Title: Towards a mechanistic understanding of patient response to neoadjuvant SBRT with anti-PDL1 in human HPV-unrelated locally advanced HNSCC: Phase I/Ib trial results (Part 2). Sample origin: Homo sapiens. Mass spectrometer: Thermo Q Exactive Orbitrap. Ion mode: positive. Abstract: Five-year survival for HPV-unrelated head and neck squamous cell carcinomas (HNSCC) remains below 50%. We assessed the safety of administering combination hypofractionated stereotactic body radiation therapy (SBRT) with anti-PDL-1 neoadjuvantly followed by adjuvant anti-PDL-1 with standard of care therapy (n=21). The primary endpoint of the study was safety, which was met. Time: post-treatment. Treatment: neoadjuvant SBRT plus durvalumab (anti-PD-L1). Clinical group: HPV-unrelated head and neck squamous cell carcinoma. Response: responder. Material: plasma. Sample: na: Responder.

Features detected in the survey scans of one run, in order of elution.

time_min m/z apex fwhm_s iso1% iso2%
1.86 326.936 4.2e4 3 - -
1.86 133.930 3.9e4 2 - -
1.87 112.519 3.7e5 5 - -
1.87 196.017 3.6e5 7 - -
1.87 153.993 3.1e5 11 - -
1.87 482.323 2.2e5 7 39 -
1.87 189.980 1.7e5 2 - -
1.87 69.045 1.7e5 16 - -
1.87 223.169 1.6e5 2 - -
1.87 718.279 1.4e5 1 - -
1.87 526.376 1.4e5 6 - -
1.87 127.112 1.3e5 2 - -
1.87 102.066 1.2e5 9 - -
1.87 133.033 1.1e5 4 - -
1.87 219.138 1.1e5 3 - -
1.87 310.075 1.1e5 1 - -
1.87 135.117 9.9e4 6 - -
1.87 145.122 9.2e4 2 - -
1.87 142.984 8.8e4 3 - -
1.87 136.062 8.7e4 5 - -
1.87 311.661 8.6e4 6 - -
1.87 224.988 8.3e4 3 - -
1.87 114.516 7.8e4 2 - -
1.87 289.132 7.2e4 2 - -
1.87 70.492 7.1e4 7 - -
1.87 123.080 5.8e4 6 - -
1.87 162.983 5.3e4 5 - -
1.87 187.133 5.2e4 2 - -
1.87 572.370 5.1e4 6 - -
1.87 434.238 4.4e4 1 - -
1.87 228.958 3.8e4 3 - -
1.87 208.015 3.9e5 8 - -
1.87 546.353 2.8e5 6 33 -
1.87 777.693 1.2e5 2 - -
1.87 367.991 1.1e5 7 - -
1.87 167.107 8.7e4 7 - -
1.87 125.972 8.7e4 7 - -
1.87 118.527 8.6e4 6 - -
1.87 194.154 7.2e4 6 - -
1.87 125.071 7.0e4 7 - -
